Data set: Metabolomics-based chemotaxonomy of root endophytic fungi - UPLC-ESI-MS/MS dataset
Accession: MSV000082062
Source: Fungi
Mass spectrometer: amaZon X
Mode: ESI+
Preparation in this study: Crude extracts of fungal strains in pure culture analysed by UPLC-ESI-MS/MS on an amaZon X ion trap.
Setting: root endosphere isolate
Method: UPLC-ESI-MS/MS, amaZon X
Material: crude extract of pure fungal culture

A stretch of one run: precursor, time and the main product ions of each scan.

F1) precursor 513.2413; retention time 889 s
- TALL: 255.124	350.032	376.083	378.022	388.014	389.031	390.015	511.244
- MEDIUM: 351.982	377.037

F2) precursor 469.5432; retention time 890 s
- TALL: 197.070	467.219
- MEDIUM: 282.899	418.803	427.347	434.271	450.327	451.250	462.308	463.421

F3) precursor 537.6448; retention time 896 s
- TALL: 255.125
- MEDIUM: 197.069	213.106	256.126
- SHORT: 214.090	491.427	492.104	497.174

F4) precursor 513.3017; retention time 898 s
- TALL: 350.029	352.058	376.076	378.060	388.021	389.055	390.033	390.994	511.234
- MEDIUM: 255.111

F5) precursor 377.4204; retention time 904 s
- TALL: 157.117	159.093	171.083	197.113	251.092	253.139	293.166
- MEDIUM: 142.102	185.080	223.111

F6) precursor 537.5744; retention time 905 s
- TALL: 255.145	492.222
- MEDIUM: 197.125	213.087	256.073	491.411	493.258	497.164	519.296	520.377

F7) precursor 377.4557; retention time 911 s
- TALL: 251.163	253.172	293.186	294.189	307.207
- MEDIUM: 183.094	197.174	269.240	283.235	297.227

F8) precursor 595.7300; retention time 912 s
- TALL: 255.119	271.142	313.155
- MEDIUM: 314.151
- SHORT: 213.142	256.154	272.183	315.148	576.331

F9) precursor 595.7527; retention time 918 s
- TALL: 255.105	313.174
- MEDIUM: 271.124	314.171
- SHORT: 213.020	256.034	272.116	577.238

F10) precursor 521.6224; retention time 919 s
- TALL: 239.103	461.349	462.377
- MEDIUM: 393.147	394.153	463.351	476.183	503.273	504.417	505.314

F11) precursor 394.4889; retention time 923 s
- TALL: 134.119	268.145	269.096	322.240	323.251
- MEDIUM: 135.074	173.085	267.133	282.171	335.209

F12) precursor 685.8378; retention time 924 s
- TALL: 347.178	429.027	515.409	517.804	616.428	640.522	648.584	651.398	653.380	669.397

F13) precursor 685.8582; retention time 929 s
- TALL: 278.272	396.272	493.334	515.430	544.772	645.366	654.331	665.179	672.428	681.440

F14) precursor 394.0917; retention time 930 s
- TALL: 267.169	268.125	269.126
- MEDIUM: 134.055	199.117	211.084	251.080	309.194	335.268	375.230

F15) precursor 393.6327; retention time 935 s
- TALL: 267.145	268.127	269.163
- MEDIUM: 134.120	173.077	211.118	251.154	309.284	335.208	375.279

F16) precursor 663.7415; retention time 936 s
- TALL: 495.260	551.311	552.305	607.325	608.290
- MEDIUM: 496.272	553.342
- SHORT: 497.182	609.285

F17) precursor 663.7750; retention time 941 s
- TALL: 495.255	551.320	552.291	607.331	608.332
- MEDIUM: 496.282
- SHORT: 431.333	497.257	553.296	609.263

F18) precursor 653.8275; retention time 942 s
- TALL: 313.188	329.158	371.223
- MEDIUM: 271.137	317.239	372.238	373.183
- SHORT: 314.130	330.198	539.399

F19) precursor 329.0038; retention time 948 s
- TALL: 199.029	231.050
- MEDIUM: 131.129	186.182	187.194	190.898	199.960	230.064	297.139	309.201

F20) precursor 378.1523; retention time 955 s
- TALL: 159.051	185.137	251.136	253.133	269.180	293.193	294.131	295.224	309.184
- MEDIUM: 283.187

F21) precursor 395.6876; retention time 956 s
- TALL: 251.168	269.186	293.199	311.211	377.267	378.269
- MEDIUM: 271.221	307.175	312.221	325.188

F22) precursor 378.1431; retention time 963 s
- TALL: 157.130	159.134	171.097	197.120	251.111	253.192	293.169	297.210	307.165
- MEDIUM: 199.145

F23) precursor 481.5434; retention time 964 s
- TALL: 355.171
- MEDIUM: 325.179	356.185
- SHORT: 326.181	357.176	453.286	463.237	464.220

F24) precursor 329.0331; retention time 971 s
- TALL: 187.198	199.061	231.055
- MEDIUM: 131.159	186.179	191.122	230.058	232.072	269.143	295.001

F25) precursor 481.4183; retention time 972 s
- TALL: 325.218	355.174	356.184
- MEDIUM: 283.107	464.236	465.154
- SHORT: 326.143	438.257	461.425	462.431

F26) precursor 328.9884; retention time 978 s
- TALL: 186.210	199.023	231.046	326.334
- MEDIUM: 131.096	159.037	187.222	191.087	230.035	313.091

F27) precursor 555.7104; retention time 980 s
- TALL: 461.311	519.371	520.350
- MEDIUM: 323.303	371.198	510.175	511.201	521.380
- SHORT: 462.397	536.478

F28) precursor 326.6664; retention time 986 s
- TALL: 186.219
- MEDIUM: 184.144	187.145	199.031	230.016	231.002
- SHORT: 294.975	299.090

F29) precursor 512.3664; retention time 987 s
- TALL: 350.031	376.091	377.163	378.078	388.018	389.051	390.012
- MEDIUM: 352.077	391.018	494.157

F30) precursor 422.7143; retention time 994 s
- TALL: 134.110	336.250	337.217
- MEDIUM: 135.100	148.120	296.214	322.278	338.234	350.268	351.280

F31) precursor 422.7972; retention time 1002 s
- TALL: 134.083	336.239	337.237
- MEDIUM: 148.092	296.197	322.230	338.293	350.265	351.255
- SHORT: 323.234

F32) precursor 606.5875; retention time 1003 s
- TALL: 180.054	495.215	551.318	588.408	589.394
- MEDIUM: 323.288	409.316	439.160	496.210	552.295

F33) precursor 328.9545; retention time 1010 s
- TALL: 186.161	199.022	231.050	326.386
- MEDIUM: 131.051	187.199	191.072	199.951	230.015	232.067

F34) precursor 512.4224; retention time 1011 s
- TALL: 350.045	352.025	376.074	378.059	388.007	389.047	390.046	391.048
- MEDIUM: 351.044	392.050

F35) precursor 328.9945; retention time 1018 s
- TALL: 199.033	231.073
- MEDIUM: 131.095	186.183	191.077	229.251	230.059	232.136	295.076	297.093

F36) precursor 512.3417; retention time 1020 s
- TALL: 350.050	352.016	376.075	378.108	388.027	389.021	390.025
- MEDIUM: 377.060	391.059	494.119

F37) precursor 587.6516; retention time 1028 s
- TALL: 335.169	474.255	475.249	530.302	531.312	569.459
- MEDIUM: 336.145	545.272	554.338	570.373

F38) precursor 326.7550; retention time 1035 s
- TALL: 186.217
- MEDIUM: 187.170	198.963	231.051	295.051
- SHORT: 131.110	230.067	284.059	299.126	307.038

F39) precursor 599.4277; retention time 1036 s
- TALL: 229.095	379.349	540.402	554.994	555.313	565.416	573.487	580.360	580.643	581.118

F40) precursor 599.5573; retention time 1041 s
- TALL: 423.332	473.240	555.150	555.401	562.566	568.400	580.429	581.502	582.432
- MEDIUM: 567.482

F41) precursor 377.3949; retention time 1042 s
- TALL: 251.141	253.151	293.205	307.183
- MEDIUM: 183.120	213.117	283.195	294.182	297.266	335.292

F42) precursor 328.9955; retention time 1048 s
- TALL: 131.108	199.047	231.044
- MEDIUM: 186.236	187.178	191.128	200.032	230.091	232.171	301.104

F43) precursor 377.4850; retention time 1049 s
- TALL: 251.128	253.162	283.218	293.197	294.182
- MEDIUM: 199.113	252.154	297.214	307.188	335.235

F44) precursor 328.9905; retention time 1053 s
- TALL: 191.090	199.013	231.050
- MEDIUM: 131.054	187.235	199.939	230.066	232.050	297.091	315.116

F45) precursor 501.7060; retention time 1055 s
- TALL: 269.004	314.160	459.082	460.101	469.390	470.392
- MEDIUM: 240.942	305.141	461.136	484.301

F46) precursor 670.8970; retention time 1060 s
- TALL: 434.725	435.210	435.702	570.754
- MEDIUM: 425.736	436.205	571.702	659.460	660.102	660.790

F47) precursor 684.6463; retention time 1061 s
- TALL: 355.031	429.053	430.050
- MEDIUM: 268.940	356.054	358.948	431.041	666.731
- SHORT: 357.003	374.846

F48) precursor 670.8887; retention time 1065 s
- TALL: 434.714	435.201	435.684	436.179	570.741	571.256
- MEDIUM: 425.700	571.719	659.203	660.500

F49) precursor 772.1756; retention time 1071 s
- TALL: 413.132	609.116	610.129	742.230	754.239	757.253
- MEDIUM: 562.136	596.110	598.199	724.231

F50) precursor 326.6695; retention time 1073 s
- TALL: 186.217
- MEDIUM: 131.162	199.008	231.076	303.754
- SHORT: 148.897	217.053	295.102	299.085	311.074

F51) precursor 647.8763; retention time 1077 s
- TALL: 385.199	425.672	426.186	426.677	441.286	442.271	547.719	548.267	591.322
- MEDIUM: 640.222

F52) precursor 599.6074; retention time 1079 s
- TALL: 379.207	415.236	552.330	555.217	556.263	578.755	580.497	580.644	581.430	583.327

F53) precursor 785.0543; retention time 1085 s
- TALL: 244.071	411.022	455.158	501.373	503.350	736.136	747.097	762.182	764.411	766.471

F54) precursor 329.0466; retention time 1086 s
- TALL: 191.069	199.033	231.029
- MEDIUM: 131.053	186.204	230.085	295.045	305.803	310.333	313.141

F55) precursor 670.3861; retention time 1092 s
- TALL: 433.713	434.705	435.233	435.720	570.715	650.629	658.935	659.363	659.833	660.187

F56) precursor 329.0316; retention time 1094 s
- TALL: 199.026	231.089
- MEDIUM: 130.935	159.064	191.090	283.180	295.103	297.082	306.768	310.836

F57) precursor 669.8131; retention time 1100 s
- TALL: 360.182	433.175	433.698	434.219	434.700	435.225	569.705	570.690	659.327	659.819

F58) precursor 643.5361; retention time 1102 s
- TALL: 342.147	437.122	504.866	542.669	556.118	584.205	592.746	599.324	603.316	625.208

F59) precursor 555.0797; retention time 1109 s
- TALL: 361.802	362.833	422.277	432.149	455.209	497.464	509.053	509.878	510.851	547.022

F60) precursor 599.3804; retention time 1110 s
- TALL: 369.178	518.747	536.846	539.382	547.992	548.523	552.047	555.271	578.429	581.441
